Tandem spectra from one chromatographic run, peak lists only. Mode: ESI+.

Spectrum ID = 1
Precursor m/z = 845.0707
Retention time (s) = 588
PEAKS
186.1244=24
389.2446=32
447.2885=49
505.3273=46
563.3683=42
621.4109=55
679.4473=38
737.4893=33
790.1777=30
790.5148=40
790.8491=38
795.5322=26
843.5573=45
845.0716=999

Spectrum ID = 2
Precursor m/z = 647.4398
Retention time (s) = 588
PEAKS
117.0889=976
175.1317=714
333.1871=342
389.2435=999
391.2274=423
409.2549=326
447.2848=679
449.2648=387
468.2946=414
505.3275=393
563.3687=498
565.3429=417
621.4006=393
644.4107=362

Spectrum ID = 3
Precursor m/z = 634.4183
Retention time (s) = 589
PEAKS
108.0834=51
115.0741=32
117.0897=37
133.0838=35
313.1936=34
347.1990=32
359.2155=38
389.2429=58
402.2470=34
417.2594=31
447.2849=71
505.3252=58
621.4086=44
634.4155=999

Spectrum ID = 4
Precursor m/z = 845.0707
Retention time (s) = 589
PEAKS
117.0898=26
389.2452=46
447.2870=45
505.3276=52
563.3687=54
564.3702=24
621.4117=40
679.4468=26
737.4921=39
790.1738=22
790.8429=34
795.5336=26
843.5607=52
845.0721=999

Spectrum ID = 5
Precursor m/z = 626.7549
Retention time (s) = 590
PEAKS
117.0902=473
233.1716=511
347.1950=563
380.2375=438
380.7401=468
389.2453=996
405.2398=438
417.2572=640
446.2782=639
447.2843=776
463.2830=500
475.2964=454
505.3261=623
624.0231=999

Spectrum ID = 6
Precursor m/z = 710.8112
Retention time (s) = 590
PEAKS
115.0738=458
117.0899=999
133.0839=667
175.1328=407
233.1721=543
389.2463=624
447.2824=679
505.3231=477
563.3656=663
621.4064=547
697.4320=412
707.1195=402
707.4564=501
707.7897=475

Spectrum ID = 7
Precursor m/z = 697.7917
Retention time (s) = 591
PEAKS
99.0787=24
115.0731=36
117.0886=90
133.0832=40
157.1194=36
175.1298=36
233.1722=35
367.2141=24
389.2429=41
407.2223=26
425.2536=25
454.2790=26
465.2618=25
697.7891=999

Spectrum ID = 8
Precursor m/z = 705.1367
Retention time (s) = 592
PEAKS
115.0722=574
117.0889=999
144.0768=469
157.1206=376
175.1322=411
233.1722=381
349.1758=534
360.2119=355
389.2393=596
418.2479=381
447.2840=609
505.3243=433
563.3595=382
592.3712=357

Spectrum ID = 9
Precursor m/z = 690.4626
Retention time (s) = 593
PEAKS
115.0735=860
117.0887=651
133.0835=752
173.0953=727
175.1303=579
305.1530=671
363.1939=762
367.2159=609
389.2466=787
425.2541=815
447.2892=999
454.2781=665
505.3273=651
679.4545=604

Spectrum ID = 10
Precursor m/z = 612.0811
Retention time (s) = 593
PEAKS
117.0892=786
361.2163=632
366.2273=644
380.2431=641
389.2437=981
419.2534=650
424.2670=583
424.7643=603
438.2800=638
447.2874=999
453.2897=816
477.2994=743
505.3253=619
511.3343=569

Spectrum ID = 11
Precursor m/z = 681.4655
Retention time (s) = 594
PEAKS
115.0736=557
117.0891=999
133.0835=382
157.1188=364
175.1313=442
319.1691=339
389.2481=485
432.2626=364
447.2886=624
490.3050=645
505.3282=545
519.3242=419
621.4102=394
679.4500=667

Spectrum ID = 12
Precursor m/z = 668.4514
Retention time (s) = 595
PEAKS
87.0441=30
115.0746=37
117.0904=68
157.1230=29
175.1329=65
177.1130=32
233.1757=30
389.2519=30
439.2763=32
447.2892=52
497.3211=29
563.3771=30
621.4178=38
668.4476=999

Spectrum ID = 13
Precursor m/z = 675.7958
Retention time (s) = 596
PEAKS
115.0731=573
117.0905=930
133.0860=570
175.1329=662
233.1741=953
319.1706=784
377.2134=685
389.2479=682
432.2683=999
447.2932=795
461.2900=788
461.7943=590
490.3104=723
505.3361=761

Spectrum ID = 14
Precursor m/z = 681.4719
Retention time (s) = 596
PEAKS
115.0762=710
117.0898=999
175.1331=674
331.2097=440
389.2505=682
447.2934=897
490.3129=512
505.3364=922
563.3759=580
621.4210=559
677.7807=624
678.1114=630
678.7834=448
679.4597=685

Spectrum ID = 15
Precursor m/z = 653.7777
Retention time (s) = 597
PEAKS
87.0430=45
99.0803=42
108.0862=51
117.0905=127
175.1321=57
389.2510=57
405.2451=41
447.2897=69
449.2706=41
505.3325=56
507.3168=44
563.3765=39
621.4147=53
653.7703=999

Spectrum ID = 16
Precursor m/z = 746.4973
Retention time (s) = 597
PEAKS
99.0810=30
108.0855=38
115.0743=34
117.0906=69
133.0852=46
175.1325=30
380.7375=25
389.2466=36
410.2515=28
437.2361=26
440.2639=26
447.2897=32
563.3713=30
746.4971=999

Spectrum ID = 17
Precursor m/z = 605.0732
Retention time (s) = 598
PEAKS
313.1956=46
331.2094=32
375.2383=68
389.2495=62
431.7866=35
433.2801=54
447.2940=43
460.2987=32
489.3177=34
489.8203=39
491.3134=37
505.3289=56
603.4042=35
605.0713=999

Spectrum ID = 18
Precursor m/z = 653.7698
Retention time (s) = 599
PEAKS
87.0431=28
108.0835=29
115.0748=30
117.0887=42
175.1319=44
331.2072=31
347.1988=25
389.2459=58
405.2434=35
447.2867=61
505.3284=37
563.3693=36
621.4120=38
653.7665=999

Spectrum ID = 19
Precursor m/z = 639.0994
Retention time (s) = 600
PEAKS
99.0806=45
108.0848=64
115.0736=44
117.0895=87
175.1336=46
255.1553=46
361.2187=44
389.2498=52
405.2406=44
447.2879=93
463.2817=43
505.3324=54
621.4142=55
639.0910=999

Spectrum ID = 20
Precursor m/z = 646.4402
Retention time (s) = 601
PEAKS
115.0753=435
117.0902=999
175.1313=394
313.1957=531
347.2010=450
380.2405=587
389.2465=587
405.2417=494
417.2601=602
438.2829=349
446.2814=427
447.2890=578
504.3251=351
505.3278=508

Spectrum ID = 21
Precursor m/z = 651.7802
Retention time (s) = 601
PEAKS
87.0446=463
99.0780=472
117.0898=999
133.0861=463
165.0980=412
175.1305=433
313.1962=433
389.2485=714
405.2415=533
447.2903=708
463.2826=413
505.3293=651
563.3740=721
621.4147=433

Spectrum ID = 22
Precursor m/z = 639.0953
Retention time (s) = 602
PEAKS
108.0833=38
117.0898=62
157.1205=32
175.1301=27
389.2501=37
424.2698=29
438.2838=29
447.2888=77
477.2984=35
505.3318=51
563.3745=43
593.3823=27
621.4099=28
639.0927=999

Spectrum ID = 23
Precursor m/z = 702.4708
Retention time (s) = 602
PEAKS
99.0799=26
117.0891=57
175.1332=36
177.1095=41
233.1736=36
389.2482=30
419.2557=22
432.2687=23
433.2726=22
439.2694=24
447.2901=47
505.3326=29
651.4267=23
702.4667=999

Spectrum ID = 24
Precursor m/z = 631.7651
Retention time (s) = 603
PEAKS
117.0906=642
175.1304=490
313.1989=522
366.2269=608
389.2496=726
395.2468=543
409.2620=856
419.2577=741
424.2699=683
447.2897=999
453.2882=521
477.3015=587
482.3099=591
505.3316=639

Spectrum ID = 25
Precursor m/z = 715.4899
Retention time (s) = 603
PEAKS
99.0794=681
117.0906=899
175.1320=557
186.1225=557
233.1732=606
389.2488=635
425.2582=589
438.2836=527
447.2866=902
483.3006=550
505.3326=999
563.3743=473
621.4166=643
712.4658=666

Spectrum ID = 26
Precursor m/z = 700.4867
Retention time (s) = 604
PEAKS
115.0753=595
117.0913=999
133.0863=658
175.1331=596
233.1739=571
371.2448=495
389.2552=678
432.2713=552
447.2951=750
505.3354=780
519.3314=500
563.3778=698
621.4202=653
696.7939=567

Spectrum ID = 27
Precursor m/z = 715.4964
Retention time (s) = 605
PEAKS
117.0922=999
173.0994=619
233.1761=543
389.2524=724
425.2648=659
483.3050=649
505.3326=715
512.3257=697
563.3751=702
621.4197=593
679.4665=539
711.8018=941
712.1404=713
712.4677=718

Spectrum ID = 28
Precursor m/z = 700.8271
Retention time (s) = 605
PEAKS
108.0873=565
117.0925=833
186.1259=494
233.1759=458
319.1748=468
389.2565=679
403.2554=452
432.2751=473
447.2991=672
490.3159=522
505.3406=719
563.3801=999
621.4257=601
697.1373=472

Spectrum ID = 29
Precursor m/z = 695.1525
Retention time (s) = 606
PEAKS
117.0925=968
175.1353=901
374.2294=920
377.2197=865
389.2565=719
403.2555=613
432.2752=999
435.2615=729
438.2906=659
447.2990=762
461.2971=864
505.3401=687
519.3394=683
679.4723=619

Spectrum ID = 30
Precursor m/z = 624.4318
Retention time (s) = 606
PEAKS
393.9755=45
477.9946=52
540.0131=134
558.0250=51
622.0375=999
624.4290=258

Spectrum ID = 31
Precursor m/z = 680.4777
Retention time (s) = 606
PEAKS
117.0912=999
175.1355=758
352.2205=527
381.2391=493
388.2472=542
389.2585=545
410.2581=543
438.2891=703
439.2830=670
447.2964=968
449.2785=808
497.3262=769
505.3401=926
621.4285=540

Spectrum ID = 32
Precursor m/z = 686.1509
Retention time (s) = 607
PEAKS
117.0922=862
133.0884=593
175.1349=887
333.1922=721
381.2404=570
389.2568=909
391.2359=707
447.2971=923
467.3102=689
468.3032=578
505.3392=999
526.3418=628
621.4229=771
679.4630=905

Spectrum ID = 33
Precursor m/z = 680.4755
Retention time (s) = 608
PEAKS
117.0921=849
133.0869=641
333.1928=628
389.2532=828
391.2332=807
409.2714=552
410.2595=999
438.2910=625
439.2822=721
447.3006=787
449.2771=691
468.3007=725
468.8067=539
497.3262=732

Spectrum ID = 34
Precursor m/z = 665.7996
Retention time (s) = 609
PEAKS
99.0804=626
117.0921=657
191.1293=726
347.2064=676
359.2256=571
389.2541=999
405.2509=669
409.2699=599
419.2651=564
438.2919=822
446.2889=848
447.2953=867
467.3109=652
505.3380=732

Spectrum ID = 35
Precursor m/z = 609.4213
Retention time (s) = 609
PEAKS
108.0871=50
115.0756=34
117.0911=47
313.2006=34
351.2247=27
389.2536=58
409.2707=29
438.2946=27
447.2961=63
467.3091=30
487.3300=30
505.3417=50
563.3821=58
609.4174=999

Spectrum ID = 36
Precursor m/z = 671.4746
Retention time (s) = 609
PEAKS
99.0816=439
117.0915=749
157.1228=712
175.1358=588
186.1247=468
389.2552=602
417.2718=492
446.2904=569
447.2962=999
504.3293=500
505.3392=601
563.3805=673
621.4231=785
637.4191=490

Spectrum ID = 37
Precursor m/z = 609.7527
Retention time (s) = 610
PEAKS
117.0923=57
313.2038=29
371.2480=31
380.2504=25
389.2555=46
390.2586=36
409.2704=25
438.2903=28
447.2964=77
467.3098=26
496.3384=26
505.3376=40
563.3837=45
609.7512=999

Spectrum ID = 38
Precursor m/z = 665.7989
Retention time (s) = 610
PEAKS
175.1339=686
186.1250=713
331.2110=733
359.2243=673
389.2552=747
405.2485=804
417.2675=778
438.2901=642
446.2877=644
447.2953=905
463.2895=999
475.3116=631
505.3399=926
563.3766=627

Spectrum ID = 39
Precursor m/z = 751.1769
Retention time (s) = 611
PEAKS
108.0860=23
115.0767=37
117.0893=38
157.1240=24
175.1353=41
389.2486=31
447.2910=35
505.3320=41
534.8436=26
563.3806=52
592.3830=27
621.4186=27
737.5020=25
751.1766=999

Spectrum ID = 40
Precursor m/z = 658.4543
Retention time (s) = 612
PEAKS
108.0861=56
117.0914=64
175.1355=55
361.2214=36
389.2561=44
395.2534=36
409.2748=34
447.2950=49
453.2977=30
505.3382=51
563.3806=39
621.4215=36
651.4317=30
658.4508=999

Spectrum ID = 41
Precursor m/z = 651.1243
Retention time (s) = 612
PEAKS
117.0919=833
351.2263=598
380.2483=612
389.2568=923
395.2511=656
419.2637=724
424.2755=801
424.7794=736
438.2930=675
447.2964=999
453.2947=704
477.3078=940
505.3398=626
563.3821=659

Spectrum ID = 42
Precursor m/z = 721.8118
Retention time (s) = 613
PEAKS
108.0839=26
117.0888=35
157.1185=25
175.1312=23
186.1206=21
233.1716=23
313.1932=21
389.2429=29
447.2874=25
490.8080=21
505.3268=23
621.4070=22
709.4557=22
721.8092=999

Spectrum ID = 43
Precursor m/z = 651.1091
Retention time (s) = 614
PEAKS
117.0903=496
366.2223=573
389.2444=636
395.2466=859
409.2607=529
409.7607=612
419.2563=999
424.2681=871
438.2830=609
447.2879=651
453.2869=717
477.2986=504
482.3081=679
505.3269=619

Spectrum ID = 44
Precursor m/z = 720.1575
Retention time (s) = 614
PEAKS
108.0850=512
115.0747=380
117.0883=999
175.1311=442
186.1212=380
374.2223=455
431.2670=391
438.2804=452
439.2729=409
447.2862=608
461.2863=388
505.3262=597
519.3232=380
679.4506=609

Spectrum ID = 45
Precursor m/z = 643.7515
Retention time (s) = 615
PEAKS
87.0414=45
108.0817=46
115.0713=33
117.0871=32
175.1253=39
389.2349=52
409.2516=45
433.2604=37
447.2750=44
460.2796=51
491.3001=35
505.3152=50
563.3552=33
643.7443=999

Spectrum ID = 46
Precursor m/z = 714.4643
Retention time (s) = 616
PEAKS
117.0866=753
175.1278=535
313.1864=503
389.2366=743
403.2322=775
432.2515=703
435.2406=500
447.2765=959
461.2714=999
490.2906=791
490.7917=484
519.3105=534
658.0884=486
658.4180=627

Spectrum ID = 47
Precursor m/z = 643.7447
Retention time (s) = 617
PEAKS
108.0794=28
117.0855=32
175.1267=27
380.7308=26
389.2338=51
431.2625=32
433.2574=32
447.2747=51
489.3019=27
491.2968=29
505.3167=36
563.3522=29
621.3903=35
643.7427=999

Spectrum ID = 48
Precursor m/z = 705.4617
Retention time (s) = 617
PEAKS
108.0810=554
117.0864=999
391.2128=503
410.2374=733
439.2602=552
447.2737=726
468.2802=620
468.7816=665
496.3063=565
505.3130=827
526.3242=499
563.3481=750
679.4299=809
681.4127=646

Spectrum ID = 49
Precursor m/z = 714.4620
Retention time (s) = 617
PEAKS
117.0853=853
133.0808=619
151.0801=695
175.1268=999
389.2337=960
409.2479=531
432.2503=797
447.2730=636
461.2701=793
461.7695=528
467.2838=581
490.2923=581
519.3089=583
548.3275=566

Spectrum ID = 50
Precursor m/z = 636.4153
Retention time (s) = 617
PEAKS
117.0859=469
313.1849=751
375.2202=480
389.2360=728
402.2419=601
431.2627=617
433.2582=551
438.7720=493
447.2773=612
460.2814=999
467.2912=493
489.2969=567
491.2965=567
505.3118=488

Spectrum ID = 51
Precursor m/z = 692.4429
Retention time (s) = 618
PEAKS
99.0772=62
108.0820=66
115.0710=37
117.0850=72
175.1258=44
233.1662=46
313.1843=30
389.2326=40
405.2285=30
409.2484=31
463.2725=33
505.3154=44
563.3524=32
692.4393=999

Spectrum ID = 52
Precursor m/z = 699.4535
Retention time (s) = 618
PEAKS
115.0704=582
117.0855=999
175.1250=555
381.2191=551
389.2355=877
391.2142=917
409.2457=640
439.2585=736
439.7599=670
447.2747=959
449.2554=586
468.2786=809
497.3009=714
643.7377=561

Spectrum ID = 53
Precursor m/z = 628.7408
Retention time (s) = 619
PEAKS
108.0802=42
115.0709=56
117.0853=51
157.1175=46
233.1645=40
351.2093=37
389.2322=62
409.2496=61
438.2701=51
447.2768=70
505.3144=94
563.3531=52
621.3918=55
628.7332=999

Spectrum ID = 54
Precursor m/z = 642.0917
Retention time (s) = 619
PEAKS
117.0857=765
375.2184=904
380.2286=611
389.2345=999
402.2397=851
409.2538=684
431.2636=642
431.7635=790
433.2577=622
447.2769=728
460.2838=609
549.3402=589
563.3533=849
621.3884=741

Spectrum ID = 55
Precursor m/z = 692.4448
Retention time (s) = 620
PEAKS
115.0699=21
117.0860=45
175.1289=22
389.2364=27
405.2320=24
409.2520=22
417.2476=24
446.7677=23
447.2763=32
463.2714=21
505.3143=30
621.3937=22
679.4354=26
692.4417=999

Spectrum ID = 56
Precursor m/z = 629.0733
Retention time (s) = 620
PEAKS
108.0809=54
115.0706=32
117.0864=30
157.1165=29
331.1954=54
389.2389=60
409.2524=36
438.2730=32
447.2762=110
467.2896=28
505.3165=67
563.3538=65
621.3943=50
629.0707=999

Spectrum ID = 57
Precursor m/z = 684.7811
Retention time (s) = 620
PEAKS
117.0862=566
175.1270=840
347.1892=652
389.2365=788
405.2297=595
417.2483=786
417.7481=616
446.2666=999
447.2756=875
463.2661=596
475.2885=596
475.7859=604
504.3100=542
505.3143=743

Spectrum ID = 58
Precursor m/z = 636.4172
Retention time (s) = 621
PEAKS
117.0869=879
175.1286=495
233.1649=671
375.2206=661
389.2395=502
409.2499=990
431.2571=603
438.2667=650
447.2761=999
460.2822=640
467.2918=722
489.3042=523
491.2970=567
563.3552=567

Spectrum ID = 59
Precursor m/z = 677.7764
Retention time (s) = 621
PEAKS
108.0832=40
115.0725=46
117.0873=71
157.1190=33
175.1284=43
313.1888=29
389.2376=35
405.2344=30
419.2494=43
447.2770=42
453.2785=31
477.2851=40
505.3200=49
677.7709=999

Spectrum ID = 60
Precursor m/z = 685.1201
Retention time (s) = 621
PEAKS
117.0872=810
233.1690=580
388.2288=752
389.2398=650
405.2321=847
409.2568=615
417.2519=946
438.2745=609
446.2694=999
447.2780=976
463.2733=587
467.2956=584
475.2904=837
504.3099=829

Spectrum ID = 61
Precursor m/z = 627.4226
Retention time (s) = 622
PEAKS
117.0885=370
175.1274=351
380.2355=536
389.2398=632
409.2534=452
438.2751=368
438.7790=369
447.2786=999
467.7953=332
496.3130=406
505.3184=700
563.3591=762
621.3993=634
624.0072=353

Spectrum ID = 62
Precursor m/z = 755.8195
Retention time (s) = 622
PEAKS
108.0801=33
117.0857=35
177.1081=29
395.2346=42
425.2522=31
447.2850=35
454.2694=32
463.2623=33
483.2926=35
512.3113=29
526.3160=36
621.3950=35
677.4294=32
755.8185=999

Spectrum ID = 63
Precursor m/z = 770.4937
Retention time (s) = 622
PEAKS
108.0824=35
117.0867=42
244.1573=36
349.1745=41
409.2573=43
424.2486=34
438.2711=48
448.2733=37
476.2781=48
476.7876=38
505.3107=37
692.4442=51
737.4790=35
770.4915=999

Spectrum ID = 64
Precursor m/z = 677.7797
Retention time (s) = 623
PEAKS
115.0725=17
117.0880=22
233.1711=17
389.2426=25
395.2444=17
409.2590=17
424.2635=27
447.2838=42
453.2832=19
505.3199=30
563.3659=21
593.3754=17
621.4054=27
677.7767=999

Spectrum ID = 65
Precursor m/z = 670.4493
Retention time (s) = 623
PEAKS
117.0876=623
175.1292=615
361.2136=809
389.2422=752
395.2442=999
419.2505=814
424.2627=963
424.7650=614
438.2780=743
447.2811=756
453.2825=886
453.7871=659
482.3033=660
505.3194=741

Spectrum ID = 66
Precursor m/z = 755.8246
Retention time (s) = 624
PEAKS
115.0715=35
175.1282=31
363.1880=24
409.2600=41
438.2793=24
447.2805=26
483.2889=26
505.3237=24
512.3143=24
570.3556=24
570.8529=25
677.4501=26
737.4829=27
755.8230=999

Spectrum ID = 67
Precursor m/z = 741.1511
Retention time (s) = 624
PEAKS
117.0880=37
172.1040=29
417.2484=24
419.2478=33
453.2893=23
505.3235=24
621.3965=24
678.4380=23
692.1165=29
692.4500=30
692.7776=26
695.4385=25
737.4819=26
741.1494=999

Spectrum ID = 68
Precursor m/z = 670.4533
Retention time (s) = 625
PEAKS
117.0878=938
351.2176=458
361.2146=486
380.2389=999
389.2433=669
395.2441=660
409.2589=592
419.2528=955
424.2639=617
447.2872=573
453.2845=686
453.7880=693
482.3064=544
511.3263=719

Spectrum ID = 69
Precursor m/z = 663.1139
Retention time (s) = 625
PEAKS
108.0827=50
115.0728=57
117.0882=72
157.1196=46
166.1234=46
233.1720=51
331.2041=49
431.2688=50
433.2674=45
447.2827=79
505.3228=52
563.3691=51
621.4079=43
663.1053=999

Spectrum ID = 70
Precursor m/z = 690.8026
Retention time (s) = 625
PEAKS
175.1314=665
388.2308=790
389.2408=725
405.2420=766
409.2563=728
438.2834=716
447.2836=695
467.2935=653
504.8213=892
505.3239=719
563.3647=671
637.4039=647
687.4409=999
687.7750=707

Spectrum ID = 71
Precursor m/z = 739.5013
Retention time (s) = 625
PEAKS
115.0732=728
175.1312=999
345.1973=717
409.2594=832
460.7885=679
461.2838=633
489.3079=702
490.3068=624
505.3251=767
563.3687=650
677.7757=611
679.4514=925
736.1389=763
736.4756=715

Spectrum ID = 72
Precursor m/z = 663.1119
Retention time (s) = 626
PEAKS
108.0841=68
117.0895=48
157.1210=37
175.1291=44
373.2292=36
375.2323=31
380.2389=28
389.2440=55
447.2870=60
489.3086=27
549.3555=29
563.3690=27
621.4096=37
663.1085=999

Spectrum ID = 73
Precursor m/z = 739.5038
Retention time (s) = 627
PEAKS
99.0786=434
115.0729=492
117.0897=999
175.1292=517
389.2473=413
432.2635=437
447.2894=515
461.2866=354
519.3240=585
548.8438=379
679.4520=378
735.8145=499
736.1522=419
737.4904=833

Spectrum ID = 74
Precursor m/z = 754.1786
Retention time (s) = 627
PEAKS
117.0891=999
186.1212=619
363.1946=649
389.2462=699
425.2570=819
454.2726=797
505.3289=716
541.3361=697
563.3712=866
570.3652=588
737.4914=710
750.4910=652
750.8165=938
751.1630=708

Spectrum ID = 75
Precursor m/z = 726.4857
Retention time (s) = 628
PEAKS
115.0748=22
117.0899=27
175.1320=30
333.1858=19
381.2305=22
402.2547=20
446.2793=22
447.2884=21
497.3156=19
505.3316=22
621.4136=21
677.4458=23
681.4366=19
726.4850=999

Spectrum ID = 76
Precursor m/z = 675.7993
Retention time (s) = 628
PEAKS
175.1321=730
177.1114=919
366.2248=716
389.2483=755
433.2729=999
447.2898=886
453.2921=854
477.2955=796
482.3105=727
505.3315=991
511.8331=708
563.3698=656
593.3822=727
621.4116=697

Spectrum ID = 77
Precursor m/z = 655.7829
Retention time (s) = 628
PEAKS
117.0903=999
179.1118=522
313.1961=580
351.2198=601
375.2336=546
380.2406=457
389.2465=568
431.2768=872
433.2742=624
438.2843=917
447.2888=861
460.2932=487
489.3154=560
525.3486=551

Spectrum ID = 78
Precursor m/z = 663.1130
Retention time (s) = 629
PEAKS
313.1973=20
373.2340=24
389.2492=32
409.2644=30
431.2745=25
433.2742=19
447.2901=28
460.2954=23
489.3147=21
491.3190=21
563.3713=23
607.4008=21
621.4133=35
663.1121=999

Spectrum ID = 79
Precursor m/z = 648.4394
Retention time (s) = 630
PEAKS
108.0836=36
117.0903=61
380.2465=36
389.2465=91
409.2650=41
409.7615=36
438.2838=49
447.2909=86
467.3051=72
496.3266=45
505.3327=54
563.3723=46
621.4133=53
648.4366=999

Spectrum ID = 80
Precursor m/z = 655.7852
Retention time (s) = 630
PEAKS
175.1323=460
255.1550=543
373.2379=675
380.2449=595
380.7465=472
389.2466=477
431.2792=754
433.2749=473
438.2846=812
447.2888=645
460.2983=750
489.3186=999
489.8193=522
496.3274=609

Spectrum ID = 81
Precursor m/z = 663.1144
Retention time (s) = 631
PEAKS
117.0902=22
375.2344=20
389.2499=28
402.2600=23
409.2635=23
431.2744=24
433.2804=22
438.2880=29
447.2928=26
489.3183=24
491.3167=32
549.3615=25
607.3954=34
663.1148=999

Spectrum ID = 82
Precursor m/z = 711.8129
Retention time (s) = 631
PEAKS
313.1970=22
359.2212=18
380.2417=19
389.2481=22
409.2674=24
447.2914=33
463.2838=21
475.8026=21
505.3350=28
562.3649=23
563.3736=19
621.4127=19
679.4549=23
711.8122=999

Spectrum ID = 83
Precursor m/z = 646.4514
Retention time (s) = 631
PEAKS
117.0911=755
313.1967=646
331.2088=544
380.2431=575
389.2477=999
409.2644=505
438.2886=827
438.7876=500
447.2924=764
496.3259=819
496.8302=520
505.3336=989
563.3757=750
621.4176=849

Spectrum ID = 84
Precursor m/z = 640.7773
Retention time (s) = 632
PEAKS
117.0910=424
175.1334=420
313.1985=518
380.2424=479
389.2506=893
409.2654=999
409.7636=429
438.2848=515
447.2914=846
467.3047=735
467.8091=431
496.3292=576
505.3359=643
621.4136=481

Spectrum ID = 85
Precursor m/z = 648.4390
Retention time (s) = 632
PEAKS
117.0905=29
313.1966=19
380.2431=30
389.2500=30
409.2646=28
438.2871=46
447.2910=47
467.3080=21
467.8058=24
496.3277=29
505.3333=42
563.3787=22
621.4133=54
648.4384=999

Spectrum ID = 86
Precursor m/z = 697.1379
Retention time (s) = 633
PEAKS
117.0901=47
175.1332=30
380.2432=27
389.2503=31
409.2646=32
419.2591=28
424.2740=24
467.3047=28
482.3087=39
511.3324=28
563.3787=27
621.4196=28
648.0974=28
697.1367=999

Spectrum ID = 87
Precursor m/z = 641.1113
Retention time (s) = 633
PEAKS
117.0897=619
313.1976=524
351.2249=490
380.2434=684
389.2493=903
409.2636=649
438.2849=999
438.7866=409
447.2914=854
467.3077=944
496.3246=451
505.3359=642
563.3729=491
621.4147=568

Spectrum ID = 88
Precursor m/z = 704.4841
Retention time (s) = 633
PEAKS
117.0905=485
157.1229=458
359.2210=496
409.2635=472
417.2597=763
438.2863=656
446.2862=643
447.2882=593
463.2870=551
475.3024=580
504.3234=787
533.3497=399
648.1031=719
648.4355=999

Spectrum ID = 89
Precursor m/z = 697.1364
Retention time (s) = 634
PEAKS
117.0903=27
366.2327=21
380.2438=16
389.2466=22
395.2480=20
402.2555=16
419.2600=24
424.2692=19
447.2887=27
482.3095=20
511.3304=26
569.3775=19
679.4578=19
697.1362=999

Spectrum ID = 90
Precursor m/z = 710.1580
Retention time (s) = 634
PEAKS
117.0905=840
175.1315=533
359.2184=591
388.2399=799
389.2482=881
405.2456=702
417.7631=536
447.2896=999
475.3062=825
504.3261=613
505.3285=757
525.3468=552
621.4136=705
679.4564=608

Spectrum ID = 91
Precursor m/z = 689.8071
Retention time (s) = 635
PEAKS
117.0911=999
175.1306=511
361.2144=444
380.2374=491
395.2460=525
409.2634=495
419.2582=707
424.2717=465
447.2883=771
467.3097=659
477.2979=544
482.3111=634
511.3371=453
648.0997=582

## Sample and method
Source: Mus musculus
MS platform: maXis
Study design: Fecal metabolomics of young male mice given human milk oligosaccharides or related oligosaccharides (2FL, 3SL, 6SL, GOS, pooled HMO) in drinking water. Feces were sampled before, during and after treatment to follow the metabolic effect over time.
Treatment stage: Post-treatment
Method: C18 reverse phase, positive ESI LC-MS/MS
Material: feces
Time: day after treatment: d14
Treatment: drinking water only (control)
Repository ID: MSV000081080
